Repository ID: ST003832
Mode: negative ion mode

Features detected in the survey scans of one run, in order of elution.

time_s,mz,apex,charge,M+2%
622,81.046,9.6e4,-,-
622,185.112,9.6e4,-,-
622,203.031,8.1e4,-,-
622,147.077,7.4e4,-,-
622,483.111,4.9e4,-,-
622,172.026,4.6e4,-,-
624,291.084,5.2e5,-,-
624,410.048,4.8e5,1,4
624,755.082,2.2e5,1,26
624,149.034,1.9e5,-,-
624,91.022,1.5e5,-,-
624,84.009,1.3e5,-,-
624,96.978,1.2e5,-,-
624,147.036,1.0e5,-,-
624,249.027,8.8e4,-,-
624,461.025,6.6e4,-,-
624,584.126,5.2e4,-,-
625,405.030,1.5e5,-,-
625,343.029,9.5e4,-,-
625,239.017,8.2e4,-,-
625,294.994,8.2e4,-,-
625,422.076,4.2e4,-,-
625,341.074,3.8e5,1,-
625,441.070,2.4e5,-,-
625,441.051,1.9e5,-,-
625,137.941,4.4e4,-,-
627,423.040,2.6e5,-,-
627,175.014,1.4e5,-,-
627,281.029,7.6e4,-,-
627,361.040,7.6e4,-,-
627,251.018,5.3e4,-,-
627,229.083,5.2e4,-,-
627,273.073,5.0e4,-,-
627,313.005,4.6e4,-,-
628,166.055,1.9e5,-,-
628,152.981,1.6e5,-,-
628,231.052,1.5e5,-,-
628,455.086,8.3e4,-,-
628,213.002,5.7e4,-,-
628,439.036,4.4e4,-,-
630,371.048,8.4e4,-,-
630,399.044,6.8e4,-,-
630,220.179,5.6e4,-,-
630,82.030,5.0e4,-,-
630,128.983,4.3e4,-,-
630,349.034,4.3e4,-,-
631,231.028,4.5e4,-,-
631,175.018,4.4e5,-,-
631,197.007,3.6e5,-,-
631,373.040,3.1e5,-,-
631,175.088,2.3e5,-,-
631,279.054,2.3e5,-,-
631,100.986,1.1e5,-,-
631,332.063,9.1e4,-,-
631,157.087,8.6e4,-,-
631,318.052,6.7e4,-,-
631,360.047,6.0e4,-,-
631,207.051,5.3e4,-,-
631,320.052,5.1e4,-,-
631,178.033,5.1e4,-,-
631,185.119,4.6e4,-,-
631,534.123,4.5e4,-,-
631,127.040,4.4e4,-,-
633,95.980,1.7e5,-,-
633,421.025,1.2e5,-,-
633,126.020,5.4e4,-,-
633,147.050,5.0e4,-,-
634,193.036,7.1e4,-,-
634,437.020,6.6e4,-,-
634,134.048,5.7e4,-,-
634,405.049,5.7e4,-,-
634,415.038,5.5e4,-,-
634,166.044,5.2e4,-,-
634,162.013,4.5e4,-,-
634,372.972,4.4e4,-,-
634,140.036,4.2e4,-,-
635,459.001,4.8e4,-,-
636,201.052,5.8e4,-,-
636,443.007,4.8e4,-,-
637,164.028,9.9e4,-,-
639,261.110,2.7e5,1,-
639,228.997,2.1e5,-,-
639,321.047,1.3e5,-,-
639,380.048,1.1e5,-,-
639,229.012,1.1e5,-,-
639,355.053,9.3e4,-,-
639,230.987,6.0e4,-,-
639,382.551,5.4e4,-,-
639,182.994,5.3e4,-,-
639,102.056,5.0e4,-,-
639,154.088,5.0e4,-,-
639,213.186,4.7e4,-,-
639,156.031,4.5e4,-,-
639,432.559,4.5e4,2,-
639,101.036,4.3e4,-,-
639,279.053,4.3e4,-,-
639,243.099,4.2e4,-,-
640,88.988,1.4e5,-,-
640,330.047,9.3e4,-,-
640,398.059,7.0e4,-,-
640,866.130,4.8e4,-,-
640,139.004,4.2e4,-,-
641,318.053,6.7e4,-,-
642,359.044,5.5e5,1,-
642,319.049,3.7e5,1,-
642,175.033,2.2e5,-,-
642,358.048,1.3e5,-,-
642,179.047,1.0e5,-,-
642,311.063,8.2e4,-,-
642,265.021,7.0e4,-,-
642,141.031,6.7e4,-,-
642,263.040,5.8e4,-,-
642,275.041,5.5e4,-,-
642,178.992,5.3e4,-,-
642,372.039,4.7e4,-,-
642,409.100,4.7e4,-,-
643,259.023,1.6e5,1,13
643,201.038,3.7e5,-,-
643,323.063,3.1e5,1,-
643,103.004,2.9e5,-,-
643,76.970,2.5e5,-,-
643,363.075,2.4e5,1,-
643,172.026,1.9e5,-,-
643,212.021,1.9e5,-,-
643,185.021,1.5e5,-,-
643,221.061,1.4e5,-,-
643,118.999,1.3e5,-,-
643,253.003,1.2e5,-,-
643,215.033,1.1e5,-,-
643,153.020,1.1e5,-,-
643,367.106,1.1e5,-,-
643,293.052,8.2e4,-,-
643,172.958,7.8e4,-,-
643,222.062,7.6e4,-,-
643,362.079,7.3e4,-,-
643,245.030,6.4e4,-,-
643,179.020,5.9e4,-,-
643,348.058,5.8e4,-,-
643,241.031,5.7e4,-,-
643,217.036,5.4e4,-,-
643,152.036,5.4e4,-,-
643,150.020,5.4e4,-,-
643,246.074,5.1e4,-,-
643,317.017,5.1e4,-,-
643,160.026,4.9e4,-,-
643,123.009,4.2e4,-,-
644,359.121,2.1e5,1,-
645,395.065,3.6e5,-,-
645,379.069,3.0e5,-,-
645,141.020,1.6e5,-,-
645,397.081,1.4e5,1,-
645,174.965,1.2e5,-,-
645,135.945,1.0e5,-,-
645,394.068,1.0e5,-,-
645,142.015,8.4e4,-,-
645,78.959,8.1e4,-,-
645,179.119,7.6e4,-,-
645,481.980,7.2e4,-,-
645,323.079,7.1e4,-,-
645,188.020,7.0e4,-,-
645,205.053,6.0e4,-,-
645,235.046,5.8e4,-,-
645,109.041,5.7e4,-,-
645,219.037,5.2e4,-,-
645,204.015,5.1e4,-,-
645,128.983,5.1e4,-,-
645,169.099,4.6e4,-,-
645,330.980,4.2e4,-,-
646,125.025,1.6e5,-,-
646,134.047,4.6e4,-,-
646,235.014,4.6e4,-,-
647,283.030,1.3e5,-,-
647,383.067,5.0e4,-,-
648,364.058,1.5e5,-,-
648,175.034,1.3e5,-,-
648,198.986,1.2e5,-,-
648,179.120,7.5e4,-,-
648,157.015,5.9e4,-,-
648,235.992,5.5e4,-,-
648,159.067,5.3e4,-,-
648,349.059,4.5e4,-,-
649,333.028,5.5e5,1,-
649,71.014,5.2e5,-,-
649,321.028,5.1e5,1,-
649,277.038,4.0e5,1,-
649,133.009,3.5e5,-,-
649,382.064,3.5e5,-,-
649,206.031,2.9e5,-,-
649,239.078,2.7e5,-,-
649,320.068,2.2e5,-,-
649,236.988,1.9e5,-,-
649,334.060,1.8e5,1,-
649,353.037,1.6e5,1,-
649,376.022,1.5e5,-,-
649,320.031,1.4e5,-,-
649,174.005,1.3e5,-,-
649,332.032,1.3e5,-,-
649,78.959,1.3e5,-,-
649,348.039,1.3e5,-,-
649,201.005,1.2e5,-,-
